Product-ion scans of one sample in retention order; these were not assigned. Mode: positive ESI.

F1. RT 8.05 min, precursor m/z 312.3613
110.0560, 7% | 125.0247, 10% | 145.0910, 7% | 148.0875, 8%
172.1246, 7% | 174.0154, 13% | 177.0732, 8% | 187.0911, 6%
208.0770, 7% | 254.1517, 8% | 261.1683, 8% | 270.2998, 7%
294.9167, 7% | 312.3614, 100%

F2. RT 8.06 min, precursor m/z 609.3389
175.0712, 3% | 177.1235, 2% | 263.1704, 2% | 269.2453, 3%
362.9145, 2% | 371.1521, 2% | 445.1153, 3% | 454.0722, 2%
472.2883, 2% | 525.2703, 2% | 533.2828, 2% | 571.0535, 2%
607.3341, 4% | 609.3389, 100%

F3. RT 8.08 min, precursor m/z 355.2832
99.0650, 8% | 100.0607, 7% | 139.0752, 8% | 158.1918, 7%
173.1014, 8% | 184.2065, 7% | 186.2223, 19% | 214.2545, 25%
227.0494, 7% | 230.1446, 7% | 238.9493, 9% | 288.3412, 7%
337.1048, 9% | 355.2800, 100%

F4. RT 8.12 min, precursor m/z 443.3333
158.0219, 6% | 189.0567, 6% | 210.0489, 5% | 249.1818, 5%
257.1204, 5% | 271.2813, 5% | 311.2889, 9% | 341.1992, 6%
385.1761, 9% | 402.7216, 5% | 403.1845, 5% | 441.2151, 5%
441.2914, 7% | 443.3321, 100%

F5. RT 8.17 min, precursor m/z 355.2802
108.1313, 6% | 117.0756, 8% | 131.0889, 7% | 135.9700, 6%
148.0923, 7% | 156.1805, 7% | 164.9302, 7% | 168.1780, 8%
189.0894, 7% | 230.1359, 10% | 254.1041, 6% | 300.1182, 7%
315.2999, 8% | 355.2812, 100%

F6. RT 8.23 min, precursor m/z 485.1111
89.0618, 15% | 133.0854, 11% | 136.1230, 8% | 147.0804, 9%
168.0285, 8% | 177.1118, 9% | 224.0668, 8% | 225.0497, 15%
227.0407, 9% | 299.0584, 14% | 300.0643, 9% | 301.0593, 9%
387.1607, 9% | 485.1118, 100%

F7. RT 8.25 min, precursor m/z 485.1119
89.0643, 35% | 177.1076, 40% | 207.0349, 26% | 227.0388, 34%
229.0334, 26% | 285.0359, 30% | 298.0762, 26% | 301.0489, 29%
302.0603, 25% | 314.8871, 25% | 322.1245, 29% | 388.9937, 34%
431.8327, 27% | 485.1154, 100%

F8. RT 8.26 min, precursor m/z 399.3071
83.0861, 11% | 107.9722, 11% | 109.1071, 8% | 115.9653, 8%
116.9745, 11% | 128.8274, 9% | 159.9669, 10% | 162.0555, 9%
220.0677, 7% | 247.9281, 8% | 282.9690, 7% | 312.2927, 8%
331.9547, 7% | 399.3058, 100%

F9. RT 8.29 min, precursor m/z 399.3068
84.9317, 14% | 93.0705, 7% | 100.1124, 9% | 102.9547, 8%
111.0467, 7% | 115.9619, 7% | 116.9810, 9% | 126.9547, 14%
133.9737, 11% | 149.0234, 14% | 189.1715, 7% | 288.9965, 7%
352.6682, 8% | 399.3056, 100%

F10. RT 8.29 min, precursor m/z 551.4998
95.0873, 36% | 109.1071, 27% | 117.0918, 100% | 127.0623, 41%
133.0812, 33% | 175.1306, 47% | 198.8592, 39% | 271.1470, 29%
273.1639, 35% | 313.1153, 30% | 313.1915, 35% | 344.1674, 37%
517.3003, 32% | 545.4152, 29%

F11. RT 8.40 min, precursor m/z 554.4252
50.0253, 38% | 111.1159, 46% | 113.1324, 35% | 133.0885, 100%
166.0657, 35% | 177.1103, 44% | 195.1705, 35% | 235.0078, 37%
284.0903, 35% | 332.7247, 39% | 338.0837, 36% | 421.1998, 39%
551.6302, 42% | 552.4948, 37%

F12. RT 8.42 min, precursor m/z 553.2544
133.0883, 12% | 135.9051, 8% | 151.0925, 9% | 177.1115, 8%
185.8857, 8% | 202.1157, 8% | 205.0997, 9% | 213.1544, 12%
239.1523, 8% | 324.3366, 8% | 327.1953, 10% | 551.5162, 10%
551.7098, 9% | 553.2555, 100%

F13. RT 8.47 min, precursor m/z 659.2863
136.0613, 5% | 329.1627, 4% | 365.0271, 4% | 378.9015, 4%
391.1335, 3% | 471.1184, 4% | 495.2637, 6% | 515.8098, 4%
582.2222, 4% | 583.2397, 4% | 584.2498, 4% | 597.3002, 3%
639.3094, 9% | 659.2873, 100%

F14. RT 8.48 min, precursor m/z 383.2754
113.0584, 11% | 135.9702, 11% | 178.0269, 13% | 212.2355, 12%
214.2433, 17% | 226.1637, 11% | 233.1921, 10% | 254.1201, 11%
265.0961, 10% | 283.0961, 10% | 310.1256, 13% | 319.0422, 15%
381.2928, 11% | 383.2762, 100%

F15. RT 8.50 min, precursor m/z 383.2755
79.0504, 10% | 82.9467, 10% | 84.0820, 9% | 145.9641, 8%
184.8871, 8% | 193.9894, 8% | 211.0007, 9% | 214.2560, 8%
215.0336, 7% | 243.2832, 9% | 243.9441, 8% | 380.3928, 9%
381.4287, 9% | 383.2761, 100%

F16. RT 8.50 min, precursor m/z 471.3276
98.9800, 10% | 113.0605, 9% | 122.0816, 8% | 140.0640, 11%
174.1309, 10% | 187.1320, 10% | 200.9504, 9% | 210.0394, 8%
242.8431, 9% | 307.2791, 10% | 336.8276, 8% | 371.2135, 10%
425.3199, 9% | 471.3281, 100%

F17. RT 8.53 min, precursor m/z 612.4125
117.0896, 11% | 175.1318, 14% | 300.3068, 4% | 310.3055, 6%
313.1978, 5% | 326.6610, 4% | 329.2422, 4% | 371.2272, 5%
505.3361, 5% | 588.2787, 4% | 598.0439, 4% | 609.3301, 10%
610.3459, 6% | 612.4111, 100%

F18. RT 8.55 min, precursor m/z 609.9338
117.0895, 66% | 175.1342, 100% | 201.0153, 46% | 233.1741, 64%
282.2747, 59% | 284.3285, 41% | 291.2163, 43% | 299.3043, 50%
310.3072, 76% | 317.0146, 39% | 359.2168, 39% | 430.2896, 44%
447.2895, 59% | 504.3479, 36%

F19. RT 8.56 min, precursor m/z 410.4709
116.9703, 5% | 150.9901, 5% | 158.1885, 6% | 164.1170, 7%
176.0644, 8% | 178.1278, 5% | 186.2222, 9% | 214.2504, 13%
250.1764, 7% | 266.1803, 6% | 270.3230, 7% | 271.1670, 5%
299.2514, 5% | 410.4704, 100%

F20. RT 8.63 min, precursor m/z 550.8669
87.0466, 100% | 145.0878, 30% | 185.8860, 35% | 223.0600, 30%
341.1394, 34% | 341.1969, 62% | 344.9834, 30% | 355.0754, 45%
417.2481, 54% | 515.3121, 32% | 530.3337, 58% | 530.8414, 57%
534.0549, 33% | 548.3447, 30%

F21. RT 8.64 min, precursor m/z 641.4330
115.0818, 4% | 117.0906, 9% | 118.0910, 4% | 138.0037, 4%
155.0227, 5% | 175.1382, 5% | 255.1513, 3% | 269.8886, 3%
313.2022, 6% | 389.2430, 3% | 603.4049, 5% | 619.3903, 4%
638.4083, 4% | 641.4333, 100%

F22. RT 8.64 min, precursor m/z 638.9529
115.0803, 22% | 117.0921, 100% | 175.1353, 33% | 175.1675, 26%
204.1588, 22% | 233.1752, 24% | 242.8495, 28% | 284.8187, 26%
313.1950, 29% | 390.3283, 22% | 405.9919, 22% | 447.2888, 29%
511.2151, 22% | 564.3710, 27%

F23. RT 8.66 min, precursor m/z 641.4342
117.0931, 10% | 118.0954, 4% | 166.0839, 4% | 175.1330, 5%
186.1301, 4% | 233.1774, 4% | 288.9293, 4% | 313.1975, 9%
331.2112, 8% | 389.2442, 4% | 505.3287, 4% | 603.3829, 4%
634.5899, 4% | 641.4333, 100%

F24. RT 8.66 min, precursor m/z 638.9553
115.0749, 100% | 117.0901, 100% | 175.1405, 44% | 176.1378, 47%
205.1058, 45% | 233.1773, 67% | 242.8495, 85% | 255.1574, 45%
273.1873, 44% | 291.2089, 54% | 313.1952, 64% | 372.2448, 65%
545.3635, 44% | 637.3082, 91%

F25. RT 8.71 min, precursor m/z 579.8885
87.0465, 100% | 89.0495, 20% | 107.9703, 43% | 203.1304, 27%
359.2004, 29% | 381.2987, 29% | 399.2312, 19% | 417.2438, 52%
457.2599, 27% | 457.3024, 20% | 519.2521, 27% | 559.3679, 39%
560.3556, 21% | 578.1547, 24%

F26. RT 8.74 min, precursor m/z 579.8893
79.9474, 24% | 87.0469, 100% | 163.0622, 23% | 167.0873, 23%
203.1253, 21% | 282.2813, 28% | 290.0357, 23% | 317.0011, 22%
341.1932, 25% | 381.2987, 27% | 475.2986, 23% | 519.2680, 34%
559.3739, 62% | 559.8616, 34%

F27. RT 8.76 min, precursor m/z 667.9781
117.0931, 53% | 118.0962, 25% | 175.1330, 58% | 233.1732, 63%
234.1782, 29% | 389.2515, 32% | 447.2878, 23% | 487.3195, 30%
540.0193, 21% | 546.3571, 22% | 563.3718, 22% | 603.4109, 20%
622.0314, 100% | 623.0162, 20%

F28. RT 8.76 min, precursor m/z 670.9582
117.0924, 16% | 175.1331, 8% | 186.1207, 7% | 242.8461, 4%
256.1627, 6% | 313.1999, 8% | 371.2448, 5% | 445.2765, 4%
447.2976, 4% | 487.3289, 5% | 505.3528, 5% | 669.2672, 4%
669.4340, 7% | 670.9565, 100%

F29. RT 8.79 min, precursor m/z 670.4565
117.0923, 10% | 157.1191, 6% | 175.1326, 5% | 197.1117, 5%
233.1726, 11% | 255.1600, 6% | 313.1968, 5% | 389.2511, 8%
448.8152, 4% | 505.3346, 4% | 563.3693, 6% | 611.8973, 4%
622.0283, 6% | 670.4556, 100%

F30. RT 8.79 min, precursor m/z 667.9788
97.0692, 22% | 108.0884, 19% | 115.0751, 18% | 117.0934, 61%
175.1313, 23% | 313.1973, 18% | 331.2098, 23% | 389.2515, 27%
429.2890, 18% | 505.3389, 36% | 545.3690, 25% | 621.4238, 20%
622.0281, 100% | 623.0310, 28%

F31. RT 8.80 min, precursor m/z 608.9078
87.0461, 100% | 145.0862, 28% | 175.1375, 19% | 203.1278, 26%
233.1744, 19% | 282.2787, 20% | 299.3085, 25% | 309.3246, 21%
310.3128, 19% | 319.2065, 23% | 341.1970, 28% | 565.8749, 21%
588.3802, 66% | 607.3180, 22%

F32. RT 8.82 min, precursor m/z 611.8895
203.1278, 10% | 282.2827, 8% | 310.3195, 9% | 399.2477, 7%
475.2900, 11% | 532.8394, 7% | 533.3304, 11% | 566.7785, 7%
588.3828, 14% | 588.8840, 12% | 588.9443, 10% | 609.3397, 27%
610.3412, 10% | 611.8886, 100%

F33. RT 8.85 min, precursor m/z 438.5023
112.9911, 6% | 117.0932, 7% | 123.0459, 6% | 135.1050, 7%
184.2098, 6% | 186.1087, 5% | 186.2241, 6% | 191.2310, 5%
250.2034, 6% | 270.1668, 7% | 299.1630, 5% | 303.1471, 8%
355.3188, 9% | 438.5030, 100%

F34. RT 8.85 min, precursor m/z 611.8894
223.0644, 31% | 266.9969, 27% | 282.2781, 27% | 285.0098, 50%
299.0617, 30% | 355.0702, 54% | 356.0735, 55% | 357.0642, 30%
371.0931, 28% | 417.2448, 28% | 588.3893, 46% | 609.3358, 100%
610.3495, 36% | 611.8839, 91%

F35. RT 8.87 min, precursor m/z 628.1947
223.0646, 59% | 224.0656, 14% | 225.0445, 38% | 281.0504, 18%
285.0091, 47% | 286.0102, 16% | 299.0620, 60% | 300.0630, 13%
355.0694, 100% | 356.0709, 29% | 357.0700, 25% | 359.0296, 29%
360.0296, 15% | 371.1007, 15%

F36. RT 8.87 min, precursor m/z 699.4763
117.0910, 10% | 157.1065, 3% | 175.1333, 3% | 186.1226, 3%
206.7721, 2% | 233.1761, 3% | 371.2344, 4% | 389.2520, 3%
429.2840, 2% | 447.2933, 2% | 545.3655, 3% | 567.6540, 2%
622.4058, 2% | 699.4765, 100%

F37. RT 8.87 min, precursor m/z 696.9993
117.0916, 100% | 175.1340, 73% | 186.1242, 42% | 190.9010, 23%
215.1465, 16% | 233.1761, 33% | 291.2145, 34% | 311.3002, 17%
371.2402, 16% | 429.2814, 20% | 447.2935, 27% | 505.3374, 22%
545.3644, 22% | 622.4058, 16%

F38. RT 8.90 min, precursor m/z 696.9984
86.1011, 12% | 87.0425, 12% | 108.0853, 12% | 117.0925, 100%
175.1329, 45% | 176.1355, 19% | 233.1737, 44% | 291.2168, 15%
313.1998, 16% | 389.2544, 15% | 487.3105, 15% | 506.3284, 15%
546.3842, 16% | 621.4127, 22%

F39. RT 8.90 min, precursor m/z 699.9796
118.0942, 4% | 175.1331, 7% | 176.1355, 4% | 186.1227, 5%
215.1681, 4% | 233.1783, 10% | 371.1530, 4% | 389.2492, 4%
447.2867, 5% | 488.3347, 5% | 563.3976, 4% | 680.5851, 4%
698.4706, 18% | 699.9765, 100%

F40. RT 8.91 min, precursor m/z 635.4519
87.0466, 100% | 115.0780, 26% | 117.0896, 22% | 157.1227, 20%
175.1336, 23% | 233.1722, 28% | 261.1648, 38% | 282.2746, 21%
341.1918, 19% | 399.2387, 24% | 417.2521, 28% | 531.3146, 20%
533.3299, 21% | 534.3359, 19%

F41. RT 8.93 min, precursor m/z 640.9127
87.0469, 20% | 108.0840, 5% | 184.8916, 8% | 371.2433, 5%
417.2397, 7% | 437.1501, 5% | 453.3944, 13% | 457.2766, 5%
475.2824, 9% | 505.3402, 5% | 533.3207, 6% | 617.4034, 21%
617.9140, 15% | 640.9116, 100%

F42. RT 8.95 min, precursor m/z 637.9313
86.0974, 32% | 87.0473, 100% | 88.0506, 31% | 101.0656, 33%
139.0805, 30% | 139.1013, 28% | 175.1295, 28% | 273.2960, 30%
359.2251, 29% | 371.2395, 29% | 445.2799, 28% | 475.2895, 36%
591.3678, 40% | 617.3989, 44%

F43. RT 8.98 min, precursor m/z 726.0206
115.0746, 31% | 117.0929, 59% | 157.1047, 28% | 175.1328, 100%
176.1358, 19% | 186.1254, 35% | 233.1752, 32% | 234.1770, 32%
244.1633, 17% | 255.1576, 20% | 291.2202, 24% | 389.2497, 25%
429.2798, 25% | 447.2952, 31%

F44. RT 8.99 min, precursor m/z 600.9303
97.0926, 50% | 115.0744, 94% | 115.9686, 49% | 117.0909, 89%
157.1229, 100% | 175.1373, 48% | 184.8912, 47% | 206.1400, 46%
273.2006, 47% | 273.2236, 45% | 331.1632, 50% | 331.2026, 45%
469.3087, 58% | 598.3956, 55%

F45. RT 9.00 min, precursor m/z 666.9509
87.0457, 100% | 145.0871, 19% | 200.1237, 13% | 203.1291, 28%
255.1556, 19% | 341.1923, 15% | 342.1963, 18% | 533.3310, 13%
622.0292, 39% | 623.9305, 15% | 646.4292, 45% | 646.9283, 37%
647.4340, 13% | 649.4162, 15%

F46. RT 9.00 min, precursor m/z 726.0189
115.0755, 34% | 117.0920, 100% | 175.1333, 73% | 186.1242, 20%
233.1767, 20% | 255.1566, 31% | 313.1921, 35% | 331.2078, 21%
389.2475, 20% | 429.2757, 32% | 447.2911, 31% | 487.3226, 25%
505.3342, 21% | 545.3662, 25%

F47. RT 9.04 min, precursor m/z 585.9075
124.0842, 31% | 157.1225, 48% | 175.1346, 49% | 184.8979, 36%
208.8954, 34% | 284.8125, 44% | 301.8121, 31% | 353.2776, 30%
370.2264, 31% | 385.1926, 34% | 415.2850, 48% | 558.0165, 48%
565.3872, 100% | 565.8851, 52%

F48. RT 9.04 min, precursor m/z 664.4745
87.0458, 32% | 157.1312, 17% | 206.1349, 17% | 215.1621, 24%
256.8912, 17% | 319.2121, 20% | 330.0798, 19% | 341.2004, 22%
371.2598, 19% | 466.7925, 23% | 495.2613, 19% | 551.3231, 22%
622.0279, 100% | 646.4178, 22%

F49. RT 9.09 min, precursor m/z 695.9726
87.0461, 100% | 191.9021, 10% | 203.1278, 37% | 233.1739, 10%
261.1692, 11% | 299.0569, 9% | 341.1953, 11% | 417.2461, 21%
457.2719, 12% | 475.2852, 16% | 675.4485, 18% | 675.9420, 27%
676.4622, 10% | 676.9428, 10%

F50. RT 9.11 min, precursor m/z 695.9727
87.0455, 100% | 88.0493, 20% | 117.0923, 44% | 145.0876, 27%
200.1217, 21% | 203.1279, 54% | 261.1685, 22% | 399.2355, 24%
475.2808, 19% | 515.3169, 18% | 533.3330, 30% | 649.4193, 20%
675.4437, 43% | 675.9516, 34%

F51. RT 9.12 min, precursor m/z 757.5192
117.0940, 3% | 175.1340, 5% | 176.1365, 3% | 186.1279, 4%
233.1731, 6% | 239.0926, 4% | 255.1560, 4% | 291.2145, 3%
299.0615, 4% | 313.2003, 3% | 371.2352, 3% | 447.2957, 3%
604.4069, 3% | 757.5180, 100%

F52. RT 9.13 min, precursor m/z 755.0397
115.0747, 33% | 117.0921, 100% | 118.0935, 16% | 175.1316, 56%
186.1258, 19% | 233.1773, 37% | 255.1548, 17% | 291.2175, 14%
292.2199, 14% | 313.1980, 40% | 331.2062, 15% | 389.2499, 23%
448.2927, 14% | 503.1127, 16%

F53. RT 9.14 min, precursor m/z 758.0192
115.0784, 8% | 117.0921, 12% | 157.1075, 5% | 175.1340, 7%
186.1229, 6% | 215.1448, 6% | 233.1742, 7% | 255.1611, 7%
389.2444, 5% | 447.3003, 5% | 487.3175, 8% | 565.5150, 5%
756.5085, 16% | 758.0191, 100%

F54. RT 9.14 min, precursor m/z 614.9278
81.0317, 27% | 87.0487, 35% | 107.9662, 31% | 115.0769, 27%
117.0935, 63% | 157.1234, 100% | 215.1623, 30% | 283.1703, 29%
331.9500, 28% | 342.7772, 33% | 594.4097, 59% | 595.4072, 35%
611.8973, 57% | 612.4020, 39%

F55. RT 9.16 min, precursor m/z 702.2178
223.0654, 49% | 225.0438, 22% | 285.0121, 33% | 299.0616, 51%
300.0623, 25% | 301.0588, 20% | 355.0717, 100% | 356.0730, 55%
357.0656, 23% | 359.0292, 54% | 360.0299, 22% | 361.0264, 15%
371.1015, 34% | 698.9506, 16%

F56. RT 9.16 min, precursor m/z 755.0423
117.0927, 100% | 146.1112, 60% | 157.1170, 58% | 166.1230, 63%
175.1371, 97% | 177.1183, 65% | 186.1234, 93% | 359.0378, 60%
429.0925, 58% | 505.3344, 81% | 563.3890, 64% | 566.5055, 88%
621.4035, 72% | 622.4253, 75%

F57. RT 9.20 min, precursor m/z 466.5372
105.0724, 5% | 115.0743, 4% | 170.0592, 4% | 177.1147, 4%
182.8618, 4% | 214.2540, 7% | 265.7398, 4% | 298.3489, 10%
375.1070, 4% | 399.0358, 5% | 436.2161, 4% | 441.4991, 5%
442.0214, 4% | 466.5368, 100%

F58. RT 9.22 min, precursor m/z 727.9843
86.9677, 5% | 87.0470, 22% | 200.1241, 11% | 203.1374, 7%
359.2137, 6% | 515.3244, 9% | 533.3394, 6% | 592.3883, 7%
649.4232, 6% | 704.4749, 15% | 704.9782, 6% | 705.4769, 6%
725.4995, 5% | 727.9811, 100%

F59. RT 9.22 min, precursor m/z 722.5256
87.0474, 100% | 117.0940, 26% | 197.1143, 16% | 203.1324, 39%
229.1443, 20% | 233.1786, 24% | 255.1616, 20% | 285.8266, 18%
291.2234, 29% | 341.1980, 21% | 359.2095, 20% | 417.2556, 27%
533.3359, 18% | 649.4329, 19%

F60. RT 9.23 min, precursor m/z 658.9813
97.0705, 32% | 148.0392, 26% | 157.1253, 100% | 159.1499, 29%
208.0920, 35% | 215.1657, 27% | 233.1807, 33% | 280.2582, 25%
292.3057, 26% | 338.0089, 25% | 353.2300, 26% | 354.2401, 26%
371.2464, 43% | 587.8542, 24%

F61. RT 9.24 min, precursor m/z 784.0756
107.9702, 32% | 115.0805, 35% | 117.0941, 100% | 175.1374, 81%
186.1269, 28% | 215.1483, 40% | 233.1796, 55% | 234.1800, 34%
244.1669, 48% | 255.1608, 24% | 291.2205, 44% | 313.2001, 43%
389.2597, 39% | 487.3333, 49%

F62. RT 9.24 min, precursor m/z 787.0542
115.0788, 5% | 117.0944, 17% | 137.1367, 6% | 175.1355, 25%
233.1806, 12% | 255.1613, 5% | 291.2226, 6% | 389.2552, 6%
447.2975, 8% | 487.3393, 5% | 513.3666, 5% | 546.3743, 5%
785.5386, 15% | 787.0549, 100%

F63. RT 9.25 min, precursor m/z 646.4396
87.0608, 9% | 157.1271, 21% | 175.1341, 9% | 186.1227, 9%
215.1478, 9% | 277.1429, 9% | 418.2596, 9% | 539.8554, 9%
591.3836, 11% | 623.4352, 12% | 623.9402, 10% | 624.4356, 13%
644.4955, 9% | 646.4376, 100%

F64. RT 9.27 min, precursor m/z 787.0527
87.0455, 11% | 117.0934, 17% | 156.1034, 6% | 157.1061, 5%
215.1438, 7% | 233.1788, 5% | 255.1577, 5% | 313.2000, 8%
331.2072, 5% | 389.2555, 10% | 621.4334, 5% | 756.4970, 5%
785.5344, 21% | 787.0494, 100%

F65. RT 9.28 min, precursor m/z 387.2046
95.0849, 14% | 114.1024, 15% | 135.1413, 15% | 186.9634, 13%
187.0559, 13% | 212.1981, 13% | 283.1518, 24% | 300.1470, 17%
331.0385, 13% | 333.8983, 16% | 339.2561, 14% | 341.1951, 35%
385.2629, 42% | 387.2018, 100%

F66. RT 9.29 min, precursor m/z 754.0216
87.0461, 100% | 88.0480, 12% | 117.0927, 18% | 145.0888, 19%
200.1231, 28% | 203.1285, 48% | 233.1770, 25% | 255.1577, 13%
261.1733, 17% | 341.1944, 14% | 371.2470, 15% | 417.2444, 17%
533.3378, 15% | 733.4922, 13%

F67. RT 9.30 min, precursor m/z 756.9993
87.0476, 11% | 145.0874, 5% | 157.1227, 6% | 188.1442, 5%
203.1290, 11% | 258.1637, 4% | 342.1936, 4% | 417.2572, 5%
429.0905, 5% | 475.2936, 4% | 591.3724, 5% | 733.4999, 8%
733.9995, 9% | 757.0024, 100%

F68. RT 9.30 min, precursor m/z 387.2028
80.9537, 8% | 140.8995, 8% | 142.0818, 8% | 178.0792, 8%
184.8898, 7% | 198.0436, 9% | 215.1495, 14% | 224.8854, 8%
225.0553, 9% | 277.0775, 8% | 341.1984, 20% | 384.2877, 12%
385.2545, 17% | 387.2012, 100%

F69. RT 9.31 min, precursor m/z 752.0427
87.0463, 100% | 88.0492, 27% | 117.0950, 43% | 145.0893, 22%
200.1245, 31% | 203.1306, 78% | 233.1800, 28% | 261.1724, 43%
284.8210, 25% | 341.1961, 31% | 359.2149, 27% | 371.2470, 28%
417.2429, 31% | 475.2910, 30%

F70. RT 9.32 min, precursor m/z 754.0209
87.0467, 100% | 117.0918, 27% | 145.0879, 18% | 198.8611, 19%
200.1249, 25% | 203.1302, 42% | 291.2188, 20% | 319.2166, 21%
341.1962, 18% | 359.2100, 17% | 417.2516, 21% | 533.3284, 15%
733.4969, 31% | 733.9827, 15%

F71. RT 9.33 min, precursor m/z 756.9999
87.0452, 15% | 145.0877, 6% | 195.0031, 6% | 203.1298, 12%
255.1578, 7% | 357.1993, 6% | 417.2483, 5% | 475.2899, 10%
708.4681, 8% | 733.4990, 12% | 734.0010, 12% | 734.9971, 6%
755.4650, 7% | 756.9969, 100%

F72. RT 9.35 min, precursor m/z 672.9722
115.0775, 18% | 117.0920, 24% | 126.0722, 21% | 157.1234, 100%
233.1795, 32% | 270.1151, 17% | 339.1244, 17% | 342.7745, 20%
353.2301, 18% | 371.2406, 29% | 596.8757, 18% | 653.4427, 28%
669.9283, 27% | 670.4204, 25%

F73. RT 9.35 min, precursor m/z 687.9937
97.0361, 21% | 99.0812, 23% | 113.1372, 32% | 115.0758, 36%
117.0913, 25% | 157.1233, 100% | 175.1367, 34% | 234.1839, 22%
295.1872, 27% | 341.1848, 22% | 411.2793, 25% | 669.4313, 38%
685.4316, 52% | 686.4299, 37%

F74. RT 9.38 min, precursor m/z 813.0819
87.0463, 25% | 117.0920, 100% | 118.0950, 25% | 175.1344, 83%
176.1355, 40% | 186.1219, 40% | 196.8604, 22% | 233.1742, 66%
234.1803, 35% | 244.1730, 22% | 291.2183, 43% | 313.1930, 55%
389.2521, 32% | 389.2845, 26%

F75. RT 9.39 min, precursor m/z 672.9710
115.0780, 46% | 157.1233, 100% | 165.9226, 38% | 175.1320, 52%
176.1423, 41% | 184.8909, 40% | 273.2137, 38% | 342.7651, 79%
385.1732, 52% | 429.2780, 68% | 471.3003, 43% | 652.4445, 48%
669.4448, 55% | 670.4220, 89%

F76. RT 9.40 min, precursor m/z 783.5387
87.0454, 100% | 115.0750, 34% | 117.0919, 34% | 118.0911, 13%
145.0860, 13% | 200.1201, 41% | 203.1285, 45% | 233.1751, 14%
261.1717, 18% | 292.2163, 14% | 314.2002, 14% | 319.2117, 14%
557.2110, 21% | 762.5098, 17%

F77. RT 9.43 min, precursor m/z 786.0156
87.0463, 26% | 145.0857, 8% | 200.1223, 8% | 203.1277, 11%
233.1724, 10% | 256.8187, 7% | 258.1570, 6% | 341.1927, 9%
452.2915, 6% | 533.3306, 6% | 762.5121, 16% | 763.5201, 6%
765.5107, 7% | 786.0137, 100%

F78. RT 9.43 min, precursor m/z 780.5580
87.0464, 87% | 88.0512, 40% | 145.0859, 25% | 175.1355, 24%
200.1227, 43% | 203.1284, 100% | 204.1323, 25% | 233.1754, 24%
261.1693, 23% | 371.2370, 24% | 457.2785, 26% | 533.3322, 23%
591.3677, 28% | 765.4980, 23%

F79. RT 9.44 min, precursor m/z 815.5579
99.0830, 10% | 117.0942, 28% | 175.1376, 16% | 233.1742, 24%
331.2100, 13% | 389.2495, 21% | 431.3008, 10% | 447.2968, 11%
505.3232, 10% | 563.3659, 10% | 737.5100, 12% | 785.5132, 11%
786.0195, 14% | 815.5612, 100%

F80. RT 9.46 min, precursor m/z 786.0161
87.0468, 15% | 145.0883, 10% | 157.1240, 10% | 198.8626, 14%
203.1265, 11% | 258.1804, 9% | 261.1724, 16% | 349.0500, 10%
417.2605, 13% | 649.4143, 12% | 778.2499, 15% | 783.1750, 12%
784.1881, 17% | 786.0159, 100%

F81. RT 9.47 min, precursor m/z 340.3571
100.0789, 11% | 102.0915, 8% | 112.0843, 6% | 116.1128, 7%
150.0734, 6% | 163.1536, 6% | 214.2207, 6% | 237.1098, 7%
270.2778, 8% | 273.1417, 7% | 280.0247, 7% | 297.3430, 11%
338.3369, 7% | 340.3568, 100%

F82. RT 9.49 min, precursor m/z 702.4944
99.0778, 54% | 115.0784, 54% | 116.0824, 70% | 129.0447, 39%
175.1383, 40% | 188.0312, 67% | 215.1649, 100% | 253.7632, 49%
342.7704, 44% | 357.1489, 42% | 369.9407, 40% | 389.2699, 41%
417.2546, 39% | 698.9561, 64%

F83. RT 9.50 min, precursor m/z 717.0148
87.0464, 50% | 101.0998, 47% | 115.0769, 43% | 117.0920, 94%
140.0669, 47% | 157.1248, 100% | 175.1337, 43% | 206.1412, 43%
242.8486, 51% | 429.2827, 43% | 443.7553, 52% | 524.8399, 45%
548.2627, 49% | 673.0566, 43%

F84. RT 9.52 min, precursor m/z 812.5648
87.0462, 100% | 117.0905, 52% | 145.0879, 40% | 203.1288, 96%
229.1391, 30% | 233.1762, 41% | 261.1703, 25% | 319.2103, 43%
399.2295, 24% | 647.4039, 37% | 721.4916, 26% | 747.4963, 23%
765.5068, 27% | 792.0466, 25%

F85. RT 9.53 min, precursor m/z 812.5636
87.0473, 100% | 117.0924, 92% | 145.0880, 97% | 158.1259, 31%
200.1251, 59% | 203.1290, 66% | 234.1811, 37% | 255.1567, 34%
341.1935, 44% | 417.2540, 41% | 475.2902, 43% | 533.3248, 47%
591.3715, 39% | 791.5414, 39%

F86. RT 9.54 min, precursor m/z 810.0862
87.0463, 100% | 117.0922, 26% | 145.0863, 31% | 175.1354, 17%
176.1331, 17% | 200.1215, 22% | 203.1299, 51% | 233.1779, 23%
261.1698, 28% | 417.2480, 19% | 475.2949, 24% | 516.3248, 15%
649.4143, 14% | 727.9742, 15%

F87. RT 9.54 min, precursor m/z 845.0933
87.0450, 8% | 102.0721, 10% | 117.0912, 32% | 157.1077, 8%
157.1285, 8% | 175.1350, 18% | 233.1749, 16% | 352.9742, 8%
399.0598, 8% | 508.0468, 8% | 676.9935, 7% | 815.5350, 11%
843.5593, 8% | 845.0924, 100%

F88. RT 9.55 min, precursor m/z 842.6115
97.0668, 47% | 117.0920, 76% | 157.1006, 45% | 175.1348, 74%
186.1241, 56% | 215.1456, 75% | 233.1768, 100% | 291.2252, 51%
331.2134, 40% | 389.3152, 41% | 448.2877, 53% | 505.3361, 49%
622.4253, 51% | 836.5626, 40%

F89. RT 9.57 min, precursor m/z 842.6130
87.0495, 25% | 115.0780, 32% | 117.0934, 98% | 159.1476, 27%
159.1952, 30% | 166.1341, 26% | 175.1345, 100% | 176.1385, 33%
233.1758, 35% | 244.1702, 26% | 291.2219, 25% | 371.2327, 39%
429.2905, 35% | 505.3362, 29%

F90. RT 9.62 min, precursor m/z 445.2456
107.9674, 16% | 124.0922, 15% | 142.0275, 14% | 149.0256, 17%
185.8936, 27% | 242.8430, 14% | 269.0889, 18% | 317.0997, 13%
333.0662, 13% | 341.2069, 14% | 399.2422, 38% | 443.3041, 21%
443.3370, 26% | 445.2456, 100%

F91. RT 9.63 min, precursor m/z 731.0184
65.0335, 38% | 99.0858, 40% | 157.1262, 59% | 158.1271, 77%
175.1375, 42% | 187.9946, 43% | 233.1835, 40% | 244.8234, 36%
371.2394, 55% | 724.6384, 42% | 727.4882, 39% | 727.9795, 39%
728.4878, 76% | 729.0080, 100%

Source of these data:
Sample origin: Staphylococcus aureus
Mass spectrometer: maxis
Preparation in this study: Untargeted reversed-phase C18 HRLC-MS/MS on a Bruker maxis instrument.
Sample: medium: CA-MHB
Project: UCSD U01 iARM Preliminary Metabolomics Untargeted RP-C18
